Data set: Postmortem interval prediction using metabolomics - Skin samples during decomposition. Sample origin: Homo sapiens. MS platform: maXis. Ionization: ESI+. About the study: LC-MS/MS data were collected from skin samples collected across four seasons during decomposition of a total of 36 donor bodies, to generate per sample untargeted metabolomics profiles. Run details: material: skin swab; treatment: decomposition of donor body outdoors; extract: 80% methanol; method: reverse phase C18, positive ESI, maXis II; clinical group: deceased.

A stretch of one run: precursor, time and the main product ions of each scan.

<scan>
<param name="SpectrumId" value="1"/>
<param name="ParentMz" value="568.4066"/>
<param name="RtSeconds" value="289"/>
<x>198.1848 568.4059 241.1795 199.1888 241.1435 311.1981 550.3742 269.2041 566.3566 200.1809 268.2252 271.1651 255.1756 227.1333 337.1123 356.2317 133.0834 109.0274 341.1733 227.1660 393.1093 531.2913</x>
<int>999 480 280 146 134 129 121 115 113 111 111 109 106 103 102 98 95 90 90 88 88 88</int>
</scan>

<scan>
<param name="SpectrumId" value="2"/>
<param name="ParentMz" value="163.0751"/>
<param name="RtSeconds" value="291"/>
<x>163.0778 105.0360</x>
<int>999 353</int>
</scan>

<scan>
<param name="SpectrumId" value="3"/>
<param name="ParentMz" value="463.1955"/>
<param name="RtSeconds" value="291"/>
<x>463.1922 341.1437 123.0303 99.0375 139.0639 171.1235 269.1482 233.1557 461.2552 268.2149 178.1052 261.1028 426.2636 307.1714 241.1660 404.2513 190.0866 249.1538 271.1335 109.0577 133.0955 215.1133</x>
<int>999 124 103 99 98 94 92 90 87 86 83 77 77 74 70 69 68 68 68 66 65 65</int>
</scan>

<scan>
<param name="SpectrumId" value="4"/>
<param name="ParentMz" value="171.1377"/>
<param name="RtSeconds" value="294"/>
<x>171.1356 111.0780 127.1134</x>
<int>999 78 74</int>
</scan>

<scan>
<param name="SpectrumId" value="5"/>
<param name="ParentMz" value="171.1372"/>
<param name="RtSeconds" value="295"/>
<x>171.1388 150.0127</x>
<int>999 50</int>
</scan>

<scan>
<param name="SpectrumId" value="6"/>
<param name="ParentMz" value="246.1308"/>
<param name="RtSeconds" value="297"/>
<x>171.1356 207.0500 246.1309 175.0417 183.0851 233.0608 196.0400 163.0294 206.9787 172.1337 167.0316 205.1182 173.0799 105.0333 189.0164 181.0398</x>
<int>999 507 436 206 142 133 124 122 115 113 111 111 100 97 93 86</int>
</scan>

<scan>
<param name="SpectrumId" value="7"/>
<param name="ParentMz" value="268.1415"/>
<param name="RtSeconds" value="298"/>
<x>171.1381 205.0932 233.0725 251.0797 207.0637 163.0758 207.0437 175.0818 205.0605 191.1055 174.0700 225.0558 145.0130 147.0806 167.0007 173.1488 163.0203 251.0545 189.0436 265.0679 231.8980 205.1703</x>
<int>999 421 391 356 315 309 293 197 197 194 192 183 181 159 159 159 148 145 140 140 129 120</int>
</scan>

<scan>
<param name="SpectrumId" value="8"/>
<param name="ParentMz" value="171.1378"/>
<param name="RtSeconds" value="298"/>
<x>125.0927 149.9457</x>
<int>999 762</int>
</scan>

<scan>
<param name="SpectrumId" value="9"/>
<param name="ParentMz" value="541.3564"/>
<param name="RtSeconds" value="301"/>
<x>171.1390 172.1408 541.3542 241.1791 133.0833 177.1107 303.1999 523.3415 89.0580 215.1633 347.2015 539.1978 337.2136 259.1943 337.1129 81.0696 305.1747 382.1713 215.1179 435.2782 365.2684 303.0023</x>
<int>999 125 119 67 67 48 37 34 33 28 28 26 23 22 22 22 22 22 21 21 21 20</int>
</scan>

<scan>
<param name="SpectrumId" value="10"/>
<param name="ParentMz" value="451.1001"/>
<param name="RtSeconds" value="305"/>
<x>451.1060 212.2021 171.1443 281.2601 427.0909 449.2462 361.2127 302.2130 253.2054 213.1620 214.0803 246.1371 127.0761 172.1172 225.0634 272.1003 431.2573 224.1332 235.0624 195.1275 282.1759 251.2329</x>
<int>999 308 162 116 109 98 87 85 84 83 79 78 75 75 71 71 71 70 70 69 66 61</int>
</scan>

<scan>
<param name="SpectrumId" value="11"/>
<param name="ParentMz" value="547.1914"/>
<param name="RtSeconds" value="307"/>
<x>337.1033 171.1388 338.1155 233.0769 173.1253 545.2746 545.3243 172.1449 513.3068 339.1068 291.1213 493.2823 251.9624 153.0962 163.0676 336.9207 177.1083 280.1160 309.1046 233.0059 250.9559 371.1451</x>
<int>999 321 321 274 147 112 105 102 76 73 71 65 64 63 61 61 57 56 56 54 54 54</int>
</scan>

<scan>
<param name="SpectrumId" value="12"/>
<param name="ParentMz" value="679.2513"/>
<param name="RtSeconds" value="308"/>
<x>365.1343 337.1047 366.1378 338.1071 677.4084 367.1373 183.0894 337.0504 473.1927 367.1577 677.3235 339.1122 306.9213 675.3708 335.2175 369.1590 453.2332 259.1806 624.3685 597.9360 557.2931 171.0997</x>
<int>999 628 359 226 89 54 47 42 40 39 39 37 34 34 34 33 33 32 32 32 31 31</int>
</scan>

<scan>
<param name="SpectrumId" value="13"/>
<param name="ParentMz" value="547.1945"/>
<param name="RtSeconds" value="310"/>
<x>337.1025 338.1077 233.0711 545.3282 197.1319 189.1142 509.3388 89.0526 451.2517 123.1136 293.2078 337.0317 245.1447 377.2258 223.0502 352.2115 227.0945 343.2264 534.3837 276.2062 191.0598 234.0847</x>
<int>999 168 122 116 73 60 53 52 51 49 49 47 43 42 40 40 39 37 37 36 35 35</int>
</scan>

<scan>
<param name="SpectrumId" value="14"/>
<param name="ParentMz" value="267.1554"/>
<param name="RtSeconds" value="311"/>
<x>98.9851 107.0825 238.1572 217.0440 265.2440 125.1029 229.1608 226.1685 221.1422 121.0910 249.1872 252.1511 209.2364 261.0726 179.1473 220.1683 125.0802 125.0504 243.0742 191.0869 207.1391</x>
<int>999 999 928 842 814 799 799 771 714 685 657 657 642 642 557 528 514 457 457 443 400</int>
</scan>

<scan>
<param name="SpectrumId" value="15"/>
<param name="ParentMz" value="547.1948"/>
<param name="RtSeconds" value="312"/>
<x>337.1074 338.1098 233.0804 347.1703 261.1114 338.0680 545.2893 387.2455 338.0150 171.1185 339.0851 293.1352 89.0580 443.1991 99.0555 512.2593 177.1158 207.1312 364.2222 342.2066 350.2084 167.0614</x>
<int>999 265 236 82 80 79 72 69 65 63 63 57 54 54 54 53 51 51 50 49 49 47</int>
</scan>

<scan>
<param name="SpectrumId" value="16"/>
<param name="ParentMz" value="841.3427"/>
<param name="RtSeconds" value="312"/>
<x>841.3491 781.3260 415.1934 541.2374 209.1194 119.0875 437.1991 721.2899 279.1743 437.1738 169.0955 337.1005 661.2626 250.0709 177.1196 517.1703 95.0542 319.1996 233.1295 187.1433 719.2950 411.1807</x>
<int>999 530 181 171 170 167 167 167 165 143 142 142 129 126 123 117 115 115 104 101 101 98</int>
</scan>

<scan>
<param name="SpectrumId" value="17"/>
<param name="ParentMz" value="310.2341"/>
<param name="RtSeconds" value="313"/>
<x>310.2316 295.2242 81.0710 294.1903 83.0468 308.1902 291.1997 277.0864 295.1954 108.0928 249.1469 275.2041 279.2360 117.0803 165.1194 292.1548 291.0881</x>
<int>999 127 103 100 98 97 85 82 82 68 65 65 63 58 57 55 47</int>
</scan>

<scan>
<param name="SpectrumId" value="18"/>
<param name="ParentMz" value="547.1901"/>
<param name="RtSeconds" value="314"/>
<x>337.1065 338.1134 233.0740 337.0066 261.1149 133.0783 310.2098 545.2863 545.3350 245.1519 97.1018 337.2183 131.0762 218.0891 363.2639 149.0679 530.0311 393.2363 354.1669 425.1992 243.1234 340.0668</x>
<int>999 222 182 100 94 87 80 77 68 67 64 58 55 55 55 52 52 51 50 49 48 48</int>
</scan>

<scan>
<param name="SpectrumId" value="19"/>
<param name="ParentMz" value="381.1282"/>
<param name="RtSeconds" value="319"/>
<x>381.1278 205.1346 251.1899 109.0225 273.1097 247.0694 357.0737 363.2713 183.1461 379.1715 379.2081 159.1075 89.0625 343.2189 184.0770 346.2588 177.1609 205.0175 219.0301 173.0921 203.1599 315.2021</x>
<int>999 103 103 99 99 97 94 82 77 76 76 74 73 67 65 64 62 61 61 59 50 50</int>
</scan>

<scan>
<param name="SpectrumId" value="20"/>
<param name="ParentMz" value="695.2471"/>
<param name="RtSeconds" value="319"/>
<x>381.1387 337.1132 693.4012 382.1041 338.1107 310.1830 311.2424 310.2335 365.1436 423.1156 354.2299 337.0597 457.2395 354.2668 267.1123 693.4677 695.2545 237.1416 361.2206 391.2193 411.1528 407.2361</x>
<int>999 882 361 276 244 239 229 220 218 213 207 189 183 181 175 173 173 170 167 167 159 157</int>
</scan>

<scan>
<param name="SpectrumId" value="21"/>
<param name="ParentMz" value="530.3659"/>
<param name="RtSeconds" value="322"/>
<x>530.3724 528.3370 233.0661 528.2543 287.1182 261.0491 513.2928 163.0613 189.1151 198.1844 434.5181 439.2732 282.1772 175.1101 227.1385 414.2298 351.2101 407.1808 189.0377 244.1529 411.2321 111.1047</x>
<int>999 185 152 135 121 119 114 112 111 106 106 106 101 97 97 96 94 92 91 86 86 84</int>
</scan>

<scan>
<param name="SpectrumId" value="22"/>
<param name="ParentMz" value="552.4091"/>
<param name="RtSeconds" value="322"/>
<x>402.3194 358.2939 552.4063 359.2987 249.1916 353.1912 403.2751 220.1485 139.1103 226.2173 314.2623 173.1233 270.1777 239.1301 275.2258 339.2431 279.2281 261.2356 329.8516 369.1956 164.0797 315.1977</x>
<int>999 957 471 462 383 364 360 355 341 341 313 303 303 285 275 266 261 257 257 252 247 247</int>
</scan>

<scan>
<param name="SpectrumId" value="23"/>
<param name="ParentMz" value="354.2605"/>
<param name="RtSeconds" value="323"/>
<x>354.2587 149.0570 303.1878 198.1314 317.1545 261.2132 191.0608 177.0609 155.0632 307.2232 298.1880 105.0129 98.9853 314.2102 223.0912 157.0791 185.0246 331.1978 283.3098</x>
<int>999 570 295 285 260 257 239 225 204 204 176 165 158 151 144 127 120 113 53</int>
</scan>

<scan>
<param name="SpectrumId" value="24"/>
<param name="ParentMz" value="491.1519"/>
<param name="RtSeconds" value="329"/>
<x>334.1021 475.0970 105.0386 489.2649 160.9955 216.0258 149.0607 332.1432 233.0793 266.9926 475.0421 170.0608 267.0375 465.8087 353.0621 371.0992 273.0876 150.0675 197.0089 263.0410 281.0980 327.1063</x>
<int>999 645 609 609 457 426 417 363 350 322 322 318 318 314 309 305 300 296 278 278 278 278</int>
</scan>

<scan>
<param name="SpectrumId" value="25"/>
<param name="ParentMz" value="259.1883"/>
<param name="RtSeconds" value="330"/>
<x>259.1870 189.1130 125.0997 189.0756 99.0859 183.0173 107.0888 119.0896 241.1506 143.1114 216.9341 171.1432 107.0712</x>
<int>999 431 323 271 245 196 189 173 173 147 134 127 78</int>
</scan>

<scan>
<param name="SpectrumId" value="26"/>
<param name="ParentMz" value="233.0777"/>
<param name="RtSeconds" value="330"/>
<x>233.0752 219.0263 175.1013 107.8804</x>
<int>999 42 36 28</int>
</scan>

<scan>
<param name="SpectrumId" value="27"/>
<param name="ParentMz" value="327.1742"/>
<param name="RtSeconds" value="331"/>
<x>327.1728 309.2166 105.0329 165.0927 305.1591 169.1279 139.0838 137.0947 150.0636 191.0096 194.1301 269.1455 167.1039 133.0847 268.0509 177.1190 293.1981 249.0052 308.1924 115.0568 179.0026 207.1446</x>
<int>999 349 191 186 163 160 153 146 137 134 132 125 118 113 113 99 97 94 94 92 85 85</int>
</scan>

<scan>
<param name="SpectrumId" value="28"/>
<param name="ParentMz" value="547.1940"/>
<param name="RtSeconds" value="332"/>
<x>337.1033 338.1077 233.0786 545.3036 337.0201 338.0482 140.0723 545.2630 339.0988 184.9431 203.8597 124.9909 349.1968 227.1239 411.2225 153.1050 171.1439 544.3319 336.9879 175.1036 389.1328 431.2762</x>
<int>999 230 103 92 54 34 33 32 29 28 28 28 28 27 27 27 26 25 25 24 24 23</int>
</scan>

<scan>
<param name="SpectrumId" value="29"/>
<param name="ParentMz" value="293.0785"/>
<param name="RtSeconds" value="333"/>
<x>293.0756 277.2224 257.1857 149.0645 99.0471 291.1575 149.0484 157.0837 179.1440 223.1246 273.1860 273.1363 259.2141 173.0867 149.0198 182.9988 291.2647 291.1884 221.0913</x>
<int>999 58 52 51 46 39 37 37 31 30 29 29 25 24 22 22 21 18 16</int>
</scan>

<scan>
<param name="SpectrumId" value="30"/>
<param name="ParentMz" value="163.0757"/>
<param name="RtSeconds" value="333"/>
<x>163.0727 105.0332 119.0064 130.0394 105.9825</x>
<int>999 946 140 109 75</int>
</scan>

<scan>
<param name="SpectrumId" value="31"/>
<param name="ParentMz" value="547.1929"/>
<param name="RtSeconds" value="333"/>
<x>337.1057 338.1096 233.0766 545.3221 337.0232 227.1971 234.0824 413.1086 219.0761 545.3546 240.1938 545.2699 128.9760 335.1934 544.3193 292.1375 399.2876 337.9856 338.0275 121.0977 293.0702 295.1172</x>
<int>999 220 184 102 84 56 52 50 47 44 36 34 33 33 33 32 30 29 29 28 28 27</int>
</scan>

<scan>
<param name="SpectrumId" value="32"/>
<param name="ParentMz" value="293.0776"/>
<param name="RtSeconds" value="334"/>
<x>293.0768 291.1291 147.1156 259.1909 202.1261 171.1129 189.1114 175.1482 235.1696 183.0566 149.0617 164.0669 195.1198 127.1047 291.2567 165.0902 209.1166 265.2233 291.2111 244.1245</x>
<int>999 148 134 134 122 120 106 104 104 102 97 91 89 87 87 85 83 71 69 22</int>
</scan>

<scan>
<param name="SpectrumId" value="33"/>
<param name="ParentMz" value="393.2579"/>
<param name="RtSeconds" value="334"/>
<x>393.2632 156.0776 359.2133 165.0508 303.1828 291.1537 159.1207 329.1422 149.0291 235.1254 171.1322 261.1208 377.2479 352.0948 267.0571 198.1881 303.1182 375.2107 189.1040 226.2136 167.0269 199.0667</x>
<int>999 127 125 119 119 117 115 115 113 111 109 109 109 107 103 97 97 97 95 95 83 81</int>
</scan>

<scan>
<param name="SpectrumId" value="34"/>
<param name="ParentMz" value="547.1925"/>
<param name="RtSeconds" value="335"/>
<x>337.1019 338.1057 233.0771 544.3452 234.0692 545.3422 545.3151 338.0631 155.0896 352.1662 544.3004 191.0969 229.9210 184.0742 156.0848 243.2247 300.2972 329.0955 452.3514 227.1279 315.1836 375.1593</x>
<int>999 169 163 85 70 65 64 59 53 45 44 41 41 40 40 39 37 37 36 35 34 34</int>
</scan>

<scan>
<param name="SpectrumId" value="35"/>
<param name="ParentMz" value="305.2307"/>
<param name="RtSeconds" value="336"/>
<x>199.1662 200.1691 291.2166 145.1296 199.1224 183.0975 155.1414 195.0079 303.0909 151.0883 95.0860 212.9707 243.1578 191.1001 303.1803 283.0092 207.0601 183.0816 225.1622 169.0031</x>
<int>999 220 87 78 78 74 72 58 56 55 53 47 45 42 41 39 36 33 28 13</int>
</scan>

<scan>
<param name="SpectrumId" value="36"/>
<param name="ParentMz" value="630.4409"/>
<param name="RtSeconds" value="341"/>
<x>199.1676 630.4427 337.1064 200.1756 613.4174 613.3832 338.1044 365.1318 337.0681 575.2672 211.0921 227.2008 133.0744 627.2996 251.1410 294.2164 103.0314 314.3060 371.1904 175.0954 319.1805 333.6741</x>
<int>999 547 290 134 89 86 77 73 68 65 59 55 55 52 51 50 48 47 47 44 44 44</int>
</scan>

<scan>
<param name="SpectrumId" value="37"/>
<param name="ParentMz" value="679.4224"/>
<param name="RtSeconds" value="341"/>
<x>365.1354 337.1044 366.1389 338.1091 227.1917 367.1454 661.3893 619.3868 338.0664 677.4217 364.9959 676.4410 367.1052 366.0541 662.3889 233.0727 365.2322 97.0561 337.0003 177.1154 539.3080 179.0733</x>
<int>999 510 288 136 73 58 49 36 35 31 25 25 24 20 20 19 19 17 17 16 16 15</int>
</scan>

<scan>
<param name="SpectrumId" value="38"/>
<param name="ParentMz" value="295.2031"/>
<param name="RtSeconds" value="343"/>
<x>98.9842 293.2011 167.1404 116.9919 211.1177 171.1322 243.1730 183.0543 278.2180 179.0551 277.1805 100.9823 183.0780 205.1576 125.0843 179.1111 181.1588 203.9255 105.0612 220.1791 270.9918 231.1828</x>
<int>999 159 134 130 130 129 100 97 95 93 93 92 84 84 79 79 77 77 72 63 53 39</int>
</scan>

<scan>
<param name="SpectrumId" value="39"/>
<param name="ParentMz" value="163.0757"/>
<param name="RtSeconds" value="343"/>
<x>163.0734 105.0371 119.0494</x>
<int>999 221 125</int>
</scan>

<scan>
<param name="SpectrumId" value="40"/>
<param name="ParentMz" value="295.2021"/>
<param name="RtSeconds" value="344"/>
<x>98.9853 201.1651 114.0961 221.1147 91.0508 277.2061 233.0552 255.0511 183.1437 211.1081 135.0797 163.1543 213.0454 254.1871 278.2182 265.2554 259.1967 185.1371 178.9858 293.2107 183.0841 278.1732</x>
<int>999 128 120 113 111 110 93 85 83 83 81 80 80 80 73 71 68 63 61 61 58 55</int>
</scan>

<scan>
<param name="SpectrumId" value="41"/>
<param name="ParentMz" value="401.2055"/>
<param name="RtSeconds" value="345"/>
<x>401.2045 296.2975 297.2816 177.0453 399.2414 399.3108 399.0865 163.0667 194.1116 162.9327 196.9977 76.0790 381.0367 296.2396 181.0779 381.2269 399.3669 313.1680 371.0732 157.0456 201.1435 293.2228</x>
<int>999 685 337 283 268 216 206 201 183 180 173 170 162 155 152 139 136 131 131 126 126 124</int>
</scan>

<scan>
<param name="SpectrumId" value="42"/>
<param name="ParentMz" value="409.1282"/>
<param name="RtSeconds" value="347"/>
<x>227.2094 295.2378 171.1389 407.2653 181.1184 173.1033 239.2167 184.9907 375.2565 385.1049 383.1336 278.1809 199.1682 407.1066 189.1073 231.0315 347.1405 99.0783 373.2133 312.1968 153.0282 384.1736</x>
<int>999 913 849 838 741 720 709 677 666 645 623 580 569 569 548 537 526 483 473 441 430 430</int>
</scan>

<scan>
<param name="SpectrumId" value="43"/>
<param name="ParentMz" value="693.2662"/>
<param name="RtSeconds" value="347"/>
<x>365.1322 351.1194 691.4391 691.4685 133.0902 240.1589 227.1996 381.1192 691.3753 366.1403 337.1038 391.1761 620.3953 245.1491 383.1206 315.1842 495.2383 383.8647 410.2723 586.4723 416.1823 149.0237</x>
<int>999 779 471 363 244 241 227 222 219 211 206 179 179 171 171 165 165 160 160 160 157 154</int>
</scan>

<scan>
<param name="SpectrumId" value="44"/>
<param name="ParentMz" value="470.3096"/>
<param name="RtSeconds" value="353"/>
<x>470.3080 227.2037 453.2905 455.3186 133.0871 437.2353 243.1959 450.3186 183.1078 197.1044 114.0650 468.3283 154.0530 233.0182 468.1792 207.1750 213.1053 161.1339 269.1603 279.0567 415.2307 175.1049</x>
<int>999 102 63 63 61 60 59 58 55 55 54 53 50 49 49 48 48 47 47 47 47 46</int>
</scan>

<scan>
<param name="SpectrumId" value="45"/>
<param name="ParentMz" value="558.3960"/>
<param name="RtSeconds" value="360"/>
<x>558.3933 556.3847 441.2012 171.1418 537.2422 87.0446 337.1189 556.3438 136.0853 367.2489 539.3807 227.1985 217.1164 227.1279 281.2310 104.0571 143.1074 385.2070 539.3459 340.1005 137.0925 161.0742</x>
<int>999 151 102 100 98 95 94 87 83 83 80 78 76 76 76 74 74 74 74 73 71 71</int>
</scan>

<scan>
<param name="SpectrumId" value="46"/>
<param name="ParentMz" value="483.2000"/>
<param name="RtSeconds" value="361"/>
<x>483.1988 291.1974 189.1567 233.0817 481.2271 227.1908 234.0788 245.1293 416.2913 337.0392 309.6642 279.2345 97.1014 304.2308 199.1711 255.2543 271.1371 273.1049 464.2542 337.1419 437.2089 171.1385</x>
<int>999 139 116 102 97 90 88 87 87 85 84 82 78 78 77 75 72 72 72 65 65 63</int>
</scan>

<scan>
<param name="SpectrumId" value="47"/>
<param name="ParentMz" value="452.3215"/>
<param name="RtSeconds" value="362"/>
<x>317.1986 435.2818 273.1720 145.1216 217.1074 163.1340 255.1614 291.1869 318.1980 155.0682 436.3033 261.1343 291.1459 173.0794 261.1013 379.2381 262.1313 256.1690 292.1785 436.2657 292.1139 107.0738</x>
<int>999 536 411 391 316 278 242 205 191 188 172 114 109 100 92 80 71 65 65 64 59 57</int>
</scan>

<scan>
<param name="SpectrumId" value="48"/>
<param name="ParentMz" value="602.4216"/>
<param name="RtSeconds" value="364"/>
<x>602.4257 177.1167 233.0800 566.2728 171.1415 415.2167 452.7289 293.2129 281.1224 399.2381 221.1109 445.7627 207.0974 317.2151 486.3190 325.1989 376.3113 451.2029 600.3478 325.2713 582.4271 427.2924</x>
<int>999 31 18 18 17 16 16 16 16 16 16 16 15 15 15 15 14 14 14 14 13 13</int>
</scan>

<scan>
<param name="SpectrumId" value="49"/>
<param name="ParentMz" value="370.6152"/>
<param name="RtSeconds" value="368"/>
<x>163.0750 105.0347 164.0660 106.0395 311.0598 253.0179 105.0086 200.9828 212.9851 257.9922 339.0271 163.0267 277.0233 236.9853 235.1728 252.9904 107.0371 191.1077 209.0102 296.1064 91.0467 237.0064</x>
<int>999 596 102 78 69 58 55 45 44 44 44 41 41 40 36 36 35 32 31 31 29 29</int>
</scan>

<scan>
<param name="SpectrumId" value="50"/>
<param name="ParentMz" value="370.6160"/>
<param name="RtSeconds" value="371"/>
<x>163.0747 105.0330 164.0755 311.0565 129.0445 326.0313 223.0154 297.0517 312.0054 204.9674 132.9631 91.0504 182.9751 353.3042 241.1570 253.0064 232.9864 106.0330 200.9602 185.0927 368.1340 81.0756</x>
<int>999 386 200 93 47 43 42 42 39 35 34 34 34 33 32 32 31 31 31 30 30 30</int>
</scan>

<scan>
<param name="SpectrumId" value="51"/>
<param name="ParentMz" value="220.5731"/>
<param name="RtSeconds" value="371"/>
<x>105.0349 160.9815 215.0246 163.0643 215.0038 122.0949 82.0381 218.0831 105.9840 163.0277 164.0831</x>
<int>999 392 183 180 178 142 140 135 96 91 79</int>
</scan>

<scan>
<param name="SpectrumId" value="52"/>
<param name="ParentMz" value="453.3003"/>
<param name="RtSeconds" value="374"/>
<x>227.1992 228.2072 133.0874 177.1118 221.1380 89.0614 183.1769 229.2036 165.0934 121.0685 85.1053 95.0877 283.1790 327.2002 228.1546 161.0941 80.0291 443.1711 131.0594 443.7913 329.2095 265.1541</x>
<int>999 186 179 114 48 38 37 34 32 26 26 22 19 18 17 15 15 14 14 14 14 14</int>
</scan>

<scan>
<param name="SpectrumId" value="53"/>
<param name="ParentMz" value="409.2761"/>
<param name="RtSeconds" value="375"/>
<x>227.2006 133.0858 228.2013 177.1102 183.1775 319.1713 227.1419 207.0453 221.1348 173.1584 365.1400 177.0743 179.1323 393.3252 281.1090 175.1017 277.0872 407.2040 283.1791 229.2061 123.1168 207.1709</x>
<int>999 193 109 94 45 32 30 28 28 26 25 25 25 24 24 23 23 23 22 21 21 20</int>
</scan>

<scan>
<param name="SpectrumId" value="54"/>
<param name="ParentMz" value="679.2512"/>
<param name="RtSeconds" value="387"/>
<x>365.1361 337.1065 366.1414 338.1085 677.4115 367.1364 338.0694 228.1929 163.0770 339.1157 227.1882 98.9846 177.1034 89.0612</x>
<int>999 453 235 103 44 36 27 17 16 15 13 12 11 11</int>
</scan>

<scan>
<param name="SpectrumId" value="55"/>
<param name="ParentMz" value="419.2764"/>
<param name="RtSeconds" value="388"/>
<x>419.2738 163.0768 227.1995 105.0318 197.0075 164.0812 345.1672 293.1460 121.1055 161.1046 163.0264 85.0252 226.2163 88.0688 179.1019 165.0776 144.0321 301.1355 195.0993 401.1767 416.0498 294.2303</x>
<int>999 116 52 39 24 23 14 13 13 13 12 12 12 11 10 10 10 10 10 10 9 9</int>
</scan>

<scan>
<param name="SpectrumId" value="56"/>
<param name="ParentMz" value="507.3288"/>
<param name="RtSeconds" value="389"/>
<x>507.3292 227.2016 177.1180 492.3735 281.0207 490.3759 475.1040 170.1496 491.3838 297.2479 179.1165 227.1505 245.2044 364.2812 226.1542 183.1057 103.0263 231.1011 503.8892 285.0248 421.2247 305.2270</x>
<int>999 391 61 41 41 39 38 36 35 32 31 31 31 31 30 29 28 27 27 27 27 25</int>
</scan>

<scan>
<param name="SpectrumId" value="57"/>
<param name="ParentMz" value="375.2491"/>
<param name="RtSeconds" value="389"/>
<x>375.2467 227.2005 284.2670 373.3443 227.1805 177.0780 373.2570 225.1829 149.0595 249.1093 163.0678 226.2211 105.0043 233.2240 335.1752 273.0132 373.3019 243.0159 369.7609 326.1831 355.2809 248.0998</x>
<int>999 140 119 98 82 69 58 56 49 49 48 47 46 43 42 41 41 41 33 30 30 28</int>
</scan>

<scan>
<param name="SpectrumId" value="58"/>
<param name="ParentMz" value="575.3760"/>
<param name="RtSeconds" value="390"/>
<x>575.3795 365.1324 163.0750 337.0975 149.0603 193.0888 261.1076 105.0348 177.0994 338.1027 233.0760 133.0324 366.1034 227.1191 164.0532 341.1110 233.1540 221.1022 572.3809 89.0656 173.0933 555.3508</x>
<int>999 242 237 106 75 56 55 50 44 37 34 32 31 30 28 28 27 26 26 22 22 22</int>
</scan>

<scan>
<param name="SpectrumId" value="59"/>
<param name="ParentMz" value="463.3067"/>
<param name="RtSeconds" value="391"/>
<x>463.3018 227.2032 461.2190 424.2008 183.1905 423.2014 163.0755 133.1073 269.1748 271.0596 161.0474 461.2698 285.1793 347.1283 263.1204 97.0370 228.2136 243.1097 307.2007 446.3409 163.1113 227.1500</x>
<int>999 297 224 205 175 175 165 128 125 125 120 120 109 106 104 101 101 97 97 97 95 95</int>
</scan>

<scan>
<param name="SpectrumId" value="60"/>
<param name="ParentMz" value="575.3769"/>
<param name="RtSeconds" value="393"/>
<x>575.3772 163.0757 365.1373 193.0861 149.0614 337.1075 105.0354 261.1036 341.1017 366.1333 262.1152 149.0321 572.3787 379.1761 572.4318 338.1154 233.0430 233.0711 367.1390 227.1957 365.0511 228.1981</x>
<int>999 460 301 173 169 155 118 88 81 56 47 41 38 37 35 35 33 33 33 33 31 30</int>
</scan>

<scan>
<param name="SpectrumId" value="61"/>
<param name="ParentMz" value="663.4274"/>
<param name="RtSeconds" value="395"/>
<x>663.4330 365.1333 365.1024 337.1015 163.0781 171.1385 211.1299 366.1411 338.1243 463.2588 661.3674 227.1974 660.8565 661.4251 179.1168 351.1273 660.4274 101.0586 164.0634 261.0362 379.1105 206.1040</x>
<int>999 173 88 87 75 71 70 51 43 43 39 36 33 32 32 31 30 28 27 27 27 26</int>
</scan>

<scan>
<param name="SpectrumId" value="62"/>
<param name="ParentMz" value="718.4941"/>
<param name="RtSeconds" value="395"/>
<x>718.5012 241.2162 716.5229 171.1368 242.2257 365.1377 716.4300 239.2034 375.2433 177.1167 173.0649 261.1248 716.2758 329.1977 379.2758 121.0641 169.0334 299.0928 227.1159 256.2274 349.1794 189.0389</x>
<int>999 373 234 144 119 116 97 86 84 80 70 66 60 59 59 59 59 59 58 58 58 57</int>
</scan>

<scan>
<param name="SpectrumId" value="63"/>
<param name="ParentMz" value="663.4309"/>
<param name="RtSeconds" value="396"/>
<x>663.4324 337.1007 365.1296 661.3989 163.0520 463.2382 366.1398 338.1149 365.0650 660.4017 177.1138 661.3539 337.0758 163.0782 337.0276 305.2520 127.1495 611.4128 122.0648 381.2310 97.1073 133.0838</x>
<int>999 116 104 72 51 51 49 45 45 44 43 43 42 38 37 35 33 31 31 31 29 28</int>
</scan>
